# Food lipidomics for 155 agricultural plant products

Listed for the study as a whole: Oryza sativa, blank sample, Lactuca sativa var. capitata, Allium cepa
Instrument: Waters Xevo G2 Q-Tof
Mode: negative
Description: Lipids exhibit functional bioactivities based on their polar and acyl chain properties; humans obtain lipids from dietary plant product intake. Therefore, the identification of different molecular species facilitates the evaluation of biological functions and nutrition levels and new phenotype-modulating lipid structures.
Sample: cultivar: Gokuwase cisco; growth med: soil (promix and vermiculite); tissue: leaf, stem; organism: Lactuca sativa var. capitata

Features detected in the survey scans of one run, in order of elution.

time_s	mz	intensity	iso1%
635	320.7161	2.8e2	-
635	148.0527	2.0e2	-
636	146.9657	2.9e2	-
636	181.9398	2.2e2	-
636	123.0591	1.8e2	-
636	142.8878	2.2e2	-
636	937.5304	1.9e2	-
636	137.0080	2.9e2	-
637	123.0198	1.6e2	-
637	953.5172	1.5e2	-
637	322.7171	4.0e2	-
637	951.5200	1.8e2	-
637	181.9324	1.7e2	-
638	697.4758	2.1e2	-
638	106.0414	2.2e2	-
638	674.4847	1.6e2	-
638	758.4757	2.1e2	-
638	197.8103	3.1e2	-
639	195.8128	1.8e2	-
639	144.8814	3.5e2	-
639	106.0451	2.7e2	-
639	485.2827	2.6e2	-
639	937.5192	3.2e2	70
640	142.8847	3.3e2	-
640	672.4644	1.9e2	-
640	123.0562	4.5e2	-
640	952.5161	2.4e2	-
640	697.4706	3.2e2	-
640	939.5404	1.5e2	-
641	146.9663	3.8e2	-
642	693.4539	6.6e2	-
642	136.0531	1.6e2	-
642	320.7151	2.4e2	-
642	756.4567	2.1e2	-
642	318.7145	1.7e2	-
643	697.4708	2.5e2	-
643	219.8451	2.3e2	-
643	134.0337	2.2e2	-
643	130.0383	1.6e2	-
644	106.0394	5.5e2	-
644	672.4703	3.3e2	-
644	197.8083	2.6e2	-
644	124.0544	2.1e2	-
645	691.4463	3.7e2	-
645	696.4729	4.5e2	-
645	694.4444	2.5e2	-
645	756.4436	2.4e2	-
645	137.0345	2.3e2	-
645	428.6368	1.7e2	-
646	669.4471	4.1e2	-
646	320.7111	3.3e2	-
646	148.0513	1.8e2	-
646	123.0563	3.0e2	-
646	670.4403	2.0e2	-
647	142.8830	2.6e2	-
647	672.4770	3.0e2	-
647	139.0113	1.5e2	-
648	318.7267	1.5e2	-
648	671.4645	6.8e2	-
648	129.9351	2.5e2	-
648	939.5400	2.6e2	-
649	322.7171	4.1e2	-
649	123.0601	2.2e2	-
649	146.9640	2.1e2	-
649	318.7211	1.5e2	-
649	669.4564	4.7e2	-
649	124.0505	2.2e2	-
649	187.9458	2.7e2	-
649	673.4677	2.0e2	-
650	791.4151	1.9e2	-
650	485.2837	3.2e2	-
650	697.4735	2.4e2	54
650	182.8416	1.5e2	-
651	696.4633	4.2e2	-
651	694.4463	3.9e2	-
652	199.8028	1.7e2	-
652	107.0225	2.5e2	-
652	697.4881	2.4e2	49
652	320.7138	3.6e2	-
652	221.8436	1.6e2	-
653	106.0434	2.6e2	-
653	146.9681	2.4e2	-
653	142.8845	2.1e2	-
653	150.0718	2.1e2	-
653	120.0573	1.6e2	-
653	131.0393	1.7e2	-
654	142.8823	2.5e2	-
654	195.8106	3.3e2	-
654	123.0525	1.7e2	-
654	110.0378	1.8e2	-
655	694.4601	4.6e2	-
655	691.4423	3.6e2	-
655	106.0396	1.8e2	-
655	182.8355	1.8e2	-
656	201.9568	2.2e2	-
656	696.4478	2.1e2	-
656	757.4629	1.7e2	-
656	693.4485	5.6e2	-
656	756.4433	2.0e2	-
656	124.0527	1.9e2	-
657	134.0379	1.8e2	-
657	753.4264	3.2e2	-
657	150.0656	1.7e2	-
657	137.0116	1.9e2	-
657	127.0485	1.8e2	-
658	137.0348	3.0e2	-
658	669.4463	3.2e2	-
658	146.9660	2.4e2	-
658	181.9404	2.1e2	-
658	673.4643	1.6e2	-
658	940.5537	2.6e2	-
659	695.4747	6.1e2	55
659	669.4560	4.6e2	-
659	320.7224	2.2e2	-
660	691.4300	3.2e2	-
660	672.4748	4.0e2	-
660	146.9692	2.4e2	-
660	142.8852	2.6e2	-
660	162.8364	2.0e2	-
660	937.5231	1.8e2	-
661	110.0374	1.6e2	-
661	197.8082	2.8e2	-
661	120.0566	1.6e2	-
661	781.4570	2.3e2	-
661	219.8407	2.2e2	-
662	672.4658	3.0e2	-
662	121.0426	2.1e2	-
662	322.7220	1.9e2	-
662	134.0374	4.1e2	-
662	127.0512	3.2e2	-
662	694.4515	4.5e2	-
662	670.4691	1.7e2	-
662	139.0032	1.6e2	-
663	939.5505	4.0e2	-
663	691.4244	3.9e2	-
664	322.7126	4.3e2	-
664	142.8862	3.1e2	-
664	201.9545	1.6e2	-
664	694.4642	3.8e2	-
665	146.9670	3.4e2	-
665	142.8806	1.8e2	-
665	673.4791	1.7e2	-
665	694.4434	1.6e2	-
666	160.8424	2.4e2	-
666	124.0506	2.1e2	-
668	139.0080	1.8e2	-
668	320.7204	4.4e2	-
668	937.5400	2.6e2	-
669	318.7210	1.5e2	-
669	148.0504	2.2e2	-
669	692.4459	2.2e2	-
669	485.2824	3.5e2	-
669	673.4782	3.0e2	-
669	322.7175	2.9e2	-
670	671.4676	6.8e2	-
670	694.4459	3.0e2	-
670	324.7157	2.0e2	-
670	142.8850	2.0e2	-
670	670.4528	1.8e2	-
670	123.0571	2.9e2	-
671	197.8090	2.8e2	-
671	937.5293	2.2e2	-
671	938.5466	2.9e2	-
671	691.4453	2.6e2	-
671	669.4492	5.6e2	-
671	691.4319	1.7e2	-
671	134.0376	2.6e2	-
671	146.8793	1.9e2	-
672	673.4692	2.4e2	-
672	245.9459	2.0e2	-
672	123.0574	2.1e2	-
672	224.9047	1.5e2	-
673	197.8092	2.9e2	-
673	136.0503	1.5e2	-
673	142.8809	2.1e2	-
673	322.7170	2.6e2	-
673	134.0395	1.6e2	-
674	144.8814	4.0e2	-
674	697.4650	2.3e2	-
674	324.7098	2.3e2	-
674	754.4282	1.6e2	-
674	695.4694	6.9e2	-
674	694.4542	3.9e2	-
675	146.9662	3.0e2	-
675	696.4577	3.6e2	-
675	322.7136	1.6e2	-
675	672.4724	2.8e2	-
675	938.5589	1.9e2	-
676	696.4789	4.2e2	-
677	195.8106	2.2e2	-
677	142.8817	2.2e2	-
677	182.8380	2.1e2	-
677	691.4350	1.6e2	-
677	124.0553	1.8e2	-
677	951.5077	1.8e2	-
677	322.7088	1.5e2	-
677	758.4586	1.5e2	-
678	139.0070	3.6e2	-
678	127.0511	3.2e2	-
678	110.0363	1.6e2	-
678	939.5512	3.6e2	-
678	125.0369	2.4e2	-
678	148.0510	2.1e2	-
678	694.4401	3.8e2	-
678	136.0525	2.4e2	-
678	938.5222	2.4e2	-
679	146.9661	2.9e2	-
679	142.8848	2.9e2	-
679	123.0553	2.0e2	-
680	669.4349	2.9e2	-
680	219.8468	2.1e2	-
680	119.9476	1.5e2	-
680	756.4440	2.6e2	-
680	670.4501	2.3e2	-
680	122.0335	1.6e2	-
681	696.4673	4.3e2	-
681	195.8084	2.0e2	-
681	182.8337	2.3e2	-
681	758.4663	1.8e2	-
682	144.8832	4.7e2	-
682	672.4552	2.3e2	-
682	123.0551	2.2e2	-
682	124.0528	2.5e2	-
683	697.4800	3.1e2	-
683	106.0406	2.7e2	-
683	756.4346	1.6e2	-
683	734.4582	1.9e2	-
683	691.4450	1.6e2	-
683	148.0515	1.8e2	-
684	137.0117	2.2e2	-
684	670.4623	1.5e2	-
684	697.4871	2.7e2	44
684	136.0469	2.0e2	-
685	146.9635	3.4e2	-
685	134.0352	2.2e2	-
685	106.0396	2.0e2	-
685	120.0564	1.9e2	-
685	216.9073	1.7e2	-
686	181.9361	2.5e2	-
686	142.8812	2.5e2	-
686	124.0544	1.6e2	-
686	127.0535	1.6e2	-
686	182.8385	1.5e2	-
687	195.8143	2.4e2	-
687	756.4570	1.6e2	-
688	106.0413	3.1e2	-
689	231.9280	2.1e2	-
689	187.9403	2.1e2	-
690	669.4479	6.5e2	-
690	485.2797	2.5e2	-
690	732.4176	1.7e2	-
690	123.0577	2.3e2	-
690	699.4931	1.9e2	-
691	756.4318	2.8e2	-
691	148.0519	2.2e2	-
692	320.7116	3.7e2	-
692	146.9647	2.1e2	-
692	691.4362	1.8e2	-
693	697.4772	2.8e2	-
693	485.2778	2.1e2	-
693	123.0593	1.9e2	-
693	125.0343	1.5e2	-
693	195.8114	2.6e2	-
693	130.0425	2.4e2	-
694	672.4704	3.7e2	-
694	144.8792	2.2e2	-
694	137.0089	1.8e2	-
695	187.9392	2.2e2	-
695	938.5348	1.9e2	-
695	669.4532	4.6e2	43
695	148.0515	2.3e2	-
695	142.8828	1.8e2	-
696	951.5243	1.9e2	-
696	124.0515	1.5e2	-
696	937.5423	2.5e2	-
697	144.8832	4.2e2	-
697	693.4561	5.2e2	-
697	226.8960	4.4e2	-
697	758.4532	1.9e2	-
697	187.9419	3.1e2	-
698	130.0382	1.7e2	-
698	670.4470	1.9e2	-
698	169.8828	3.5e2	-
698	937.5269	2.6e2	-
699	110.0447	3.0e2	-
699	780.4418	1.5e2	-
699	144.8827	4.2e2	-
700	146.9669	4.0e2	-
700	669.4567	4.0e2	-
700	673.4847	1.8e2	-
700	320.7102	2.6e2	-
700	123.0563	2.2e2	-
700	136.0520	2.0e2	-
701	127.0492	2.4e2	-
701	182.8387	2.6e2	-
701	694.4538	3.0e2	-
702	669.4452	4.5e2	-
702	758.4477	1.7e2	-
702	106.0447	1.7e2	-
702	199.8053	1.7e2	-
702	195.8108	1.6e2	-
703	672.4719	2.9e2	-
703	696.4717	4.3e2	-
703	320.7157	2.8e2	-
703	756.4500	2.4e2	-
703	691.4313	2.0e2	-
704	670.4531	1.9e2	-
704	951.5150	1.8e2	-
704	758.4646	1.6e2	-
704	769.4251	2.3e2	-
705	791.4243	1.8e2	-
705	697.4803	2.9e2	-
705	123.0574	3.3e2	-
705	754.4243	2.0e2	-
705	110.0315	1.9e2	-
705	142.8850	3.4e2	-
705	197.8103	3.1e2	-
706	672.4783	2.3e2	-
707	324.9580	1.6e2	-
707	139.0086	2.6e2	-
707	231.9276	1.9e2	-
707	123.0524	1.6e2	-
707	112.9996	2.0e2	-
707	692.4376	1.7e2	-
708	106.0382	2.5e2	-
708	673.4649	2.7e2	-
708	320.7209	2.2e2	-
709	672.4710	4.3e2	-
709	199.7987	1.9e2	-
709	195.8083	2.2e2	-
709	697.4708	2.0e2	-
709	136.0523	1.8e2	-
710	937.5300	2.6e2	-
710	106.0408	2.3e2	-
710	124.0508	1.9e2	-
710	699.5014	1.5e2	-
710	197.8083	2.8e2	-
710	322.7139	4.9e2	-
710	157.9311	2.1e2	-
711	757.4571	2.3e2	-
711	780.4300	1.5e2	-
711	324.7133	4.3e2	-
711	696.4772	3.4e2	-
711	142.8846	2.7e2	-
711	318.7179	1.9e2	-
712	696.4670	2.8e2	-
712	146.9637	2.1e2	-
712	187.9411	1.5e2	-
712	199.8042	1.5e2	-
712	669.4684	3.5e2	-
713	485.2867	1.7e2	-
713	221.8471	2.1e2	-
714	123.0550	2.2e2	-
714	324.7098	1.7e2	-
714	320.7131	2.8e2	-
714	238.8670	2.1e2	-
715	697.4807	3.4e2	-
715	142.8820	2.4e2	-
715	937.5352	1.9e2	-
715	288.9007	1.9e2	-
715	197.8052	1.6e2	-
715	182.8388	2.6e2	-
716	138.0253	1.9e2	-
716	109.0377	5.7e2	-
716	320.7212	2.7e2	-
717	696.4718	3.2e2	-
717	146.9643	2.9e2	-
717	322.7187	2.3e2	-
717	195.8140	2.3e2	-
717	791.4374	1.6e2	-
717	127.0509	2.4e2	-
717	137.0323	2.0e2	-
717	124.0520	1.5e2	-
717	286.7525	1.5e2	-
718	120.0564	2.3e2	-
718	112.9949	1.7e2	-
718	324.7046	1.5e2	-
719	697.4832	3.6e2	-
719	758.4526	1.7e2	-
719	123.0574	3.8e2	-
719	670.4646	2.4e2	-
719	691.4208	2.7e2	-
719	142.8849	1.9e2	-
720	106.0400	2.4e2	-
720	672.4627	3.8e2	-
720	320.7167	2.9e2	-
721	144.8858	2.2e2	-
721	937.5411	1.5e2	-
721	195.8105	2.9e2	-
721	756.4572	1.8e2	-
721	197.8074	3.5e2	-
721	160.8411	1.5e2	-
722	694.4599	4.3e2	-
722	485.2867	1.9e2	-
722	136.0502	1.5e2	-
722	180.8348	6.8e2	-
722	123.0554	3.7e2	-
722	139.0064	2.9e2	-
722	119.9473	1.7e2	-
723	693.4483	6.2e2	-
